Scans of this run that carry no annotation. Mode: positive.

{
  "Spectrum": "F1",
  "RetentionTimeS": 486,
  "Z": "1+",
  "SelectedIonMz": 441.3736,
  "msms": [[81.070, 8], [95.086, 12], [109.102, 11], [119.086, 7], [121.102, 10], [135.117, 8], [161.133, 8], [175.148, 11], [177.164, 36], [191.180, 9], [217.159, 8], [219.174, 100], [220.178, 10], [233.190, 16]]
}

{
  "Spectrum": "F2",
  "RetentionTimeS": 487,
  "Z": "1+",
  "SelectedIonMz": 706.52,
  "msms": [[705.512, 100], [706.516, 99]]
}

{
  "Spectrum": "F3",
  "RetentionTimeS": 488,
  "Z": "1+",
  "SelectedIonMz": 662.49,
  "msms": [[661.486, 100], [662.489, 80]]
}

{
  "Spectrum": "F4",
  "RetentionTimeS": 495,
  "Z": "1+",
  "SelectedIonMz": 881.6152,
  "msms": [[81.070, 2], [93.070, 1], [95.086, 1], [105.070, 1], [107.086, 1], [109.102, 1], [119.086, 1], [597.436, 2], [881.610, 100]]
}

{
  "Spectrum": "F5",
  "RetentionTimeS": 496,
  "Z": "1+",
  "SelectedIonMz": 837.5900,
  "msms": [[81.070, 2], [95.086, 1], [119.086, 1], [837.587, 100]]
}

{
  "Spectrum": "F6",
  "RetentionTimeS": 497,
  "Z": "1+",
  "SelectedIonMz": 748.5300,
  "msms": [[93.070, 1], [463.248, 4], [464.254, 1], [748.526, 100]]
}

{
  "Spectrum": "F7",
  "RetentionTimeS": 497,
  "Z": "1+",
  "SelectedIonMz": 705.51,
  "msms": [[107.086, 1], [164.093, 3], [419.224, 1], [420.229, 1], [705.508, 100]]
}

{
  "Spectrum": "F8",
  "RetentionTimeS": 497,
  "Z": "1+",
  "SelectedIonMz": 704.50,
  "msms": [[89.060, 1], [164.093, 2], [419.225, 4], [420.228, 1], [704.500, 100]]
}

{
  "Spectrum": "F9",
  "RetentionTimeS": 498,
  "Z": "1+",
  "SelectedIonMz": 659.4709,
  "msms": [[375.199, 3], [376.203, 1], [659.471, 100]]
}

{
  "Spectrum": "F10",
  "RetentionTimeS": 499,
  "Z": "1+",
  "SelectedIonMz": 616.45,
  "msms": [[331.173, 4], [332.177, 1], [616.448, 100]]
}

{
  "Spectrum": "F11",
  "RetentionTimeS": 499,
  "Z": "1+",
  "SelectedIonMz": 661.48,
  "msms": [[81.071, 1], [95.086, 1], [121.102, 1], [375.200, 1], [376.202, 1], [661.482, 100]]
}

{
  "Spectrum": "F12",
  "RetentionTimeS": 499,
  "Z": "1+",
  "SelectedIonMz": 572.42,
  "msms": [[63.881, 2], [287.147, 3], [572.422, 100]]
}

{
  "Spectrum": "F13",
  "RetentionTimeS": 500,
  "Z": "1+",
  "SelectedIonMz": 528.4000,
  "msms": [[63.894, 3], [243.120, 3], [528.395, 100]]
}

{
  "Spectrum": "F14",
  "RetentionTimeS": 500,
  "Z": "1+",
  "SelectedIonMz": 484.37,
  "msms": [[199.094, 2], [484.369, 100]]
}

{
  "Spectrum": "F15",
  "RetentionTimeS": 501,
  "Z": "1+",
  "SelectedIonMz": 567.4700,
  "msms": [[57.071, 4], [71.086, 4], [89.060, 14], [133.086, 4], [311.294, 100], [312.298, 38]]
}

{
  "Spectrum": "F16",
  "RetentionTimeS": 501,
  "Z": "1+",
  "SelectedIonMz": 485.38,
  "msms": [[107.086, 1], [485.379, 100]]
}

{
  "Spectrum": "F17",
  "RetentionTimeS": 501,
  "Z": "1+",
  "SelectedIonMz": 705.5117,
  "msms": [[95.086, 1], [164.093, 5], [705.512, 100]]
}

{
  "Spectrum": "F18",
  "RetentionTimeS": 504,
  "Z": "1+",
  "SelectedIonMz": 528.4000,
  "msms": [[81.070, 1], [89.060, 2], [95.086, 1], [243.120, 3], [528.396, 100]]
}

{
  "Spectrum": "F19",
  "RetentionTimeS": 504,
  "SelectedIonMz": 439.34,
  "msms": [[81.070, 69], [95.086, 100], [107.086, 80], [109.102, 99], [119.086, 42], [121.101, 89], [123.117, 50], [133.101, 52], [135.117, 67], [147.117, 47], [149.132, 44], [161.132, 54], [175.148, 47], [439.340, 92]]
}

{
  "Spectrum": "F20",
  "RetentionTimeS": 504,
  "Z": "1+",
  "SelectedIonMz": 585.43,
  "msms": [[81.070, 70], [89.060, 67], [93.070, 67], [95.086, 49], [105.070, 67], [107.086, 59], [109.102, 37], [119.086, 100], [121.102, 72], [131.086, 36], [133.101, 70], [145.101, 95], [157.101, 50], [159.117, 49]]
}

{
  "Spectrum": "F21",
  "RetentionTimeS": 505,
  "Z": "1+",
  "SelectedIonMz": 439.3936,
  "msms": [[81.070, 64], [93.070, 42], [95.086, 100], [107.086, 70], [109.102, 75], [119.086, 40], [121.101, 65], [123.117, 55], [133.101, 48], [135.117, 61], [147.117, 39], [149.133, 54], [161.133, 47], [175.148, 38]]
}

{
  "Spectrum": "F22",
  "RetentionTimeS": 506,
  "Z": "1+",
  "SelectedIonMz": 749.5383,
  "msms": [[71.086, 1], [81.070, 2], [85.077, 1], [93.070, 1], [95.086, 2], [101.071, 1], [107.086, 1], [109.101, 1], [112.087, 1], [119.086, 1], [121.102, 1], [133.101, 1], [147.117, 1], [749.534, 100]]
}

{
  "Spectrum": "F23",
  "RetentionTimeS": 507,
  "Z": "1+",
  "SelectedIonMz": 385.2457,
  "msms": [[57.071, 4], [71.086, 5], [102.012, 40], [118.973, 6], [160.995, 79], [273.120, 100], [274.123, 6], [385.246, 30]]
}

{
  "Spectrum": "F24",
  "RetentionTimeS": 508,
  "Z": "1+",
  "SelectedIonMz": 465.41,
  "msms": [[57.071, 44], [69.070, 55], [81.070, 96], [93.070, 46], [95.086, 100], [107.086, 60], [109.101, 79], [119.086, 50], [121.101, 83], [123.117, 46], [133.101, 44], [135.117, 48], [139.075, 42], [147.117, 43]]
}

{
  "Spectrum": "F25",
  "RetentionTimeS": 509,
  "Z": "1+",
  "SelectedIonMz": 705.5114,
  "msms": [[57.071, 1], [69.071, 1], [81.070, 1], [83.086, 1], [87.092, 1], [89.060, 1], [93.071, 1], [95.086, 2], [107.086, 1], [119.086, 1], [121.102, 1], [164.094, 1], [230.069, 1], [705.511, 100]]
}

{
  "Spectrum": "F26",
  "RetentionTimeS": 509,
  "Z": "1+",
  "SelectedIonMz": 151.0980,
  "msms": [[67.030, 4], [68.050, 14], [69.045, 15], [82.066, 6], [83.061, 11], [84.056, 4], [97.076, 5], [109.076, 15], [110.072, 47], [111.079, 63], [122.071, 6], [124.087, 16], [134.071, 11], [151.098, 100]]
}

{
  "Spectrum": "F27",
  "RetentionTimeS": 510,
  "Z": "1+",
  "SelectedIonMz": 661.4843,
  "msms": [[69.070, 2], [81.070, 2], [83.086, 1], [89.060, 2], [93.070, 1], [95.086, 2], [107.086, 2], [109.102, 1], [119.086, 1], [121.101, 1], [147.117, 1], [159.117, 1], [533.255, 1], [661.484, 100]]
}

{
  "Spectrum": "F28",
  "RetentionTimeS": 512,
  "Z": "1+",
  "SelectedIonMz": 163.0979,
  "msms": [[54.035, 88], [81.045, 71], [95.061, 12], [97.076, 5], [107.086, 6], [113.964, 6], [120.056, 5], [121.064, 10], [121.076, 6], [122.071, 95], [123.079, 7], [136.087, 41], [140.082, 7], [163.098, 100]]
}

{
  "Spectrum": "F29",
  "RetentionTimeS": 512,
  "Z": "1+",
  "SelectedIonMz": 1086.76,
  "msms": [[1085.754, 87], [1086.757, 100]]
}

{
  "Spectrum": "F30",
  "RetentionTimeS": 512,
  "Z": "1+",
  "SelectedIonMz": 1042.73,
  "msms": [[1041.727, 91], [1042.730, 100]]
}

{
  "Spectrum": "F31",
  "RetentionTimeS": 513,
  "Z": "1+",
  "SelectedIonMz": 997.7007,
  "msms": [[997.701, 100]]
}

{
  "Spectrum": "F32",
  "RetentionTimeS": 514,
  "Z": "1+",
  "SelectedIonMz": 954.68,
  "msms": [[953.675, 95], [954.679, 100]]
}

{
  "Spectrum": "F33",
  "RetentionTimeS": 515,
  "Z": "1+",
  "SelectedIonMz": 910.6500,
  "msms": [[909.650, 89], [910.653, 100]]
}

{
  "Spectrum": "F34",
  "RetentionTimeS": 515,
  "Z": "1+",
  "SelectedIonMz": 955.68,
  "msms": [[954.679, 100], [955.682, 65]]
}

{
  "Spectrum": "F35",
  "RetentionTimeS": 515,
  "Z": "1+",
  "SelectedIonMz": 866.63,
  "msms": [[865.622, 84], [866.626, 100]]
}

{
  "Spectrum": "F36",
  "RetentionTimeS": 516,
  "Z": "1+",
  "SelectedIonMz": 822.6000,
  "msms": [[96.775, 1], [822.599, 100]]
}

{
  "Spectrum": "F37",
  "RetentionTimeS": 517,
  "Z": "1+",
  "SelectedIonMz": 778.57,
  "msms": [[81.070, 1], [95.086, 1], [107.086, 1], [121.102, 1], [778.573, 100]]
}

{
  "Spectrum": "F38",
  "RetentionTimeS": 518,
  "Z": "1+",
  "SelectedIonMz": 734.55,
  "msms": [[733.542, 100], [734.546, 77]]
}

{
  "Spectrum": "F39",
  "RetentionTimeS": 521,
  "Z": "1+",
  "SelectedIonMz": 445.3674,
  "msms": [[55.055, 23], [57.071, 48], [69.071, 68], [71.086, 35], [81.070, 43], [83.086, 57], [93.070, 25], [95.086, 46], [97.102, 40], [109.102, 31], [111.117, 26], [139.075, 100], [165.055, 25], [165.091, 29]]
}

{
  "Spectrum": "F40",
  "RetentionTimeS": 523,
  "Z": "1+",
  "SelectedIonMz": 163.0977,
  "msms": [[54.035, 94], [81.045, 72], [95.061, 11], [97.076, 4], [113.964, 5], [120.056, 4], [121.064, 8], [121.076, 5], [122.071, 98], [123.079, 5], [136.087, 49], [140.082, 6], [146.071, 4], [163.098, 100]]
}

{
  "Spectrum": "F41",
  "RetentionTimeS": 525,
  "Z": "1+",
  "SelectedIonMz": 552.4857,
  "msms": [[57.071, 35], [69.071, 5], [71.086, 33], [73.066, 7], [83.086, 5], [85.102, 21], [89.061, 100], [95.086, 4], [97.102, 4], [133.086, 21]]
}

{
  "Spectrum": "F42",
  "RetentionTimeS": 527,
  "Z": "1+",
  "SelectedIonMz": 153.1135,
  "msms": [[68.050, 9], [70.066, 17], [71.061, 8], [83.061, 6], [85.077, 15], [95.061, 24], [97.077, 8], [109.076, 12], [110.072, 22], [111.080, 13], [111.092, 30], [112.087, 68], [136.087, 42], [153.113, 100]]
}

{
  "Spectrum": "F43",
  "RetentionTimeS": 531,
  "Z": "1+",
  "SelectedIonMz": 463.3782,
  "msms": [[57.071, 44], [69.071, 48], [71.086, 33], [81.070, 19], [83.086, 36], [97.102, 29], [137.060, 25], [139.075, 48], [151.076, 19], [165.055, 23], [167.070, 17], [177.091, 100], [179.070, 25], [445.368, 38]]
}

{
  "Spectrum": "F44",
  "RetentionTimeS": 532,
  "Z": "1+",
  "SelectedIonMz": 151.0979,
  "msms": [[67.030, 6], [68.050, 13], [69.045, 12], [82.066, 6], [83.061, 11], [84.056, 6], [109.077, 15], [110.072, 51], [110.083, 7], [111.079, 68], [122.072, 5], [124.087, 17], [134.071, 12], [151.098, 100]]
}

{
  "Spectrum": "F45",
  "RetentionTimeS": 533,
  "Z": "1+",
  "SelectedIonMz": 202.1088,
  "msms": [[79.030, 6], [93.045, 7], [119.061, 4], [120.056, 19], [121.064, 5], [134.071, 6], [145.101, 3], [159.117, 3], [161.082, 100], [162.087, 7], [175.098, 4], [179.093, 6], [202.109, 20]]
}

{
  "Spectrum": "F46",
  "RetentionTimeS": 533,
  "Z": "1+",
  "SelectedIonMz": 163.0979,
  "msms": [[54.035, 85], [81.045, 68], [82.053, 4], [95.061, 12], [97.076, 4], [107.086, 4], [113.964, 9], [121.064, 8], [121.076, 6], [122.072, 100], [123.079, 6], [136.087, 47], [140.082, 6], [163.098, 96]]
}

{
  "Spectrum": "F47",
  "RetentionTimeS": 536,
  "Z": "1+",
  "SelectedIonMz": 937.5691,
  "msms": [[527.267, 13], [533.218, 24], [537.250, 69], [538.253, 16], [541.244, 15], [555.260, 36], [571.255, 93], [572.262, 100], [573.266, 17], [581.240, 24], [593.238, 12], [599.250, 77], [600.255, 17], [641.261, 17]]
}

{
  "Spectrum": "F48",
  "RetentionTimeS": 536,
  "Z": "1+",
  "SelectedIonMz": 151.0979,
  "msms": [[67.030, 8], [68.050, 14], [69.045, 13], [83.061, 10], [84.056, 6], [97.076, 6], [109.077, 17], [110.072, 54], [111.079, 70], [122.072, 5], [124.087, 17], [134.071, 13], [135.092, 6], [151.098, 100]]
}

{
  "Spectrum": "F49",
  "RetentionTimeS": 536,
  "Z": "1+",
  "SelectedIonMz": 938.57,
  "msms": [[533.218, 15], [537.250, 54], [538.254, 31], [541.244, 16], [555.260, 32], [556.264, 15], [571.255, 70], [572.261, 100], [573.266, 41], [581.240, 20], [582.243, 11], [599.250, 53], [600.253, 34], [641.258, 12]]
}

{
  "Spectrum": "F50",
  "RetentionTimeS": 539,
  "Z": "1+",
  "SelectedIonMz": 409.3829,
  "msms": [[64.063, 33], [69.070, 68], [81.070, 76], [83.086, 33], [95.086, 100], [107.086, 49], [109.101, 85], [121.101, 55], [123.117, 49], [133.101, 31], [135.117, 42], [137.132, 34], [147.117, 33], [149.132, 37]]
}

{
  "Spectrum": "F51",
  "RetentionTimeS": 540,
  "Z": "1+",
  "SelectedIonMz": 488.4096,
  "msms": [[57.071, 15], [60.045, 4], [69.070, 3], [71.086, 12], [81.070, 5], [85.102, 8], [95.086, 3], [149.096, 8], [165.091, 100], [166.094, 6], [177.091, 14], [191.107, 7], [205.123, 4]]
}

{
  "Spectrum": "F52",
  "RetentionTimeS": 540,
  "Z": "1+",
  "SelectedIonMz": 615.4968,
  "msms": [[67.055, 61], [69.070, 53], [81.070, 92], [83.086, 34], [89.060, 35], [93.070, 48], [95.086, 100], [107.086, 42], [109.101, 68], [119.086, 37], [121.101, 54], [133.101, 37], [135.117, 48], [149.132, 33]]
}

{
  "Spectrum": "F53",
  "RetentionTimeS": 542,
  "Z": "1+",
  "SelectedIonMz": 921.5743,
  "msms": [[89.059, 11], [311.294, 10], [509.218, 12], [519.239, 18], [537.250, 31], [549.250, 28], [555.264, 11], [565.245, 100], [566.248, 20], [583.255, 29], [593.240, 54], [594.243, 11], [625.266, 42], [643.276, 16]]
}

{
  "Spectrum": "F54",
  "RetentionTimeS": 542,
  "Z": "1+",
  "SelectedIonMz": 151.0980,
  "msms": [[67.030, 8], [68.050, 12], [69.045, 13], [82.066, 5], [83.061, 10], [84.056, 6], [97.076, 6], [109.077, 17], [110.072, 52], [111.080, 66], [124.087, 17], [134.071, 13], [135.092, 6], [151.098, 100]]
}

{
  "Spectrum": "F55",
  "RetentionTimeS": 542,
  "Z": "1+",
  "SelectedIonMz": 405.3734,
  "msms": [[57.071, 43], [69.071, 30], [71.086, 35], [83.086, 26], [97.101, 26], [139.075, 100], [151.112, 32], [153.091, 32], [167.107, 45], [181.122, 73], [195.138, 75], [209.154, 49], [223.169, 32], [405.373, 45]]
}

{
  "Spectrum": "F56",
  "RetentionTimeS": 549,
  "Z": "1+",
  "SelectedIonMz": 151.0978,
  "msms": [[67.030, 7], [68.050, 12], [69.045, 11], [83.061, 10], [84.056, 7], [95.061, 5], [97.076, 6], [109.077, 16], [110.072, 50], [110.084, 7], [111.079, 66], [124.087, 17], [134.071, 13], [151.098, 100]]
}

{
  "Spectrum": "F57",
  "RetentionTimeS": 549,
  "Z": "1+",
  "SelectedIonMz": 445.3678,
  "msms": [[57.071, 42], [69.071, 60], [71.086, 34], [81.070, 34], [83.086, 39], [95.086, 24], [97.102, 33], [151.075, 76], [165.091, 100], [177.091, 37], [189.091, 35], [191.107, 28], [203.107, 89], [217.122, 26]]
}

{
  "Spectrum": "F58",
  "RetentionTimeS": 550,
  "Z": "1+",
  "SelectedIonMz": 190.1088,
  "msms": [[66.034, 16], [67.030, 16], [80.050, 23], [107.061, 46], [108.056, 20], [122.072, 17], [132.056, 11], [133.101, 12], [148.087, 73], [149.082, 100], [150.090, 25], [163.098, 24], [173.083, 17], [190.109, 52]]
}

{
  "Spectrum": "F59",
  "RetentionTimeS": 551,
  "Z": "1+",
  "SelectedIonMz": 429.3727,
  "msms": [[57.071, 19], [71.086, 14], [81.070, 6], [85.102, 8], [95.086, 7], [109.101, 5], [149.096, 10], [163.112, 15], [165.091, 100], [166.094, 6], [175.112, 6], [177.091, 12], [191.107, 13], [205.122, 12]]
}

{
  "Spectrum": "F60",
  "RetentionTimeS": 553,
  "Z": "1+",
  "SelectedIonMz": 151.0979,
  "msms": [[67.030, 8], [68.050, 12], [69.045, 12], [82.066, 6], [83.061, 11], [84.056, 6], [95.061, 5], [109.076, 18], [110.072, 52], [111.079, 73], [123.092, 5], [124.087, 17], [134.071, 13], [151.098, 100]]
}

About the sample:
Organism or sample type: Euphorbiaceae
Instrument: Q-Exactive Plus
Preparation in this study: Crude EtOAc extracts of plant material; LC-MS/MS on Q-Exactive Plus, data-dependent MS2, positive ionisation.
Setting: New Caledonia
Extract: ethyl acetate
Material: plant crude extract
Method: Q-Exactive Plus, ddMS2, positive mode
Title: New Caledonian Euphorbiaceae part2
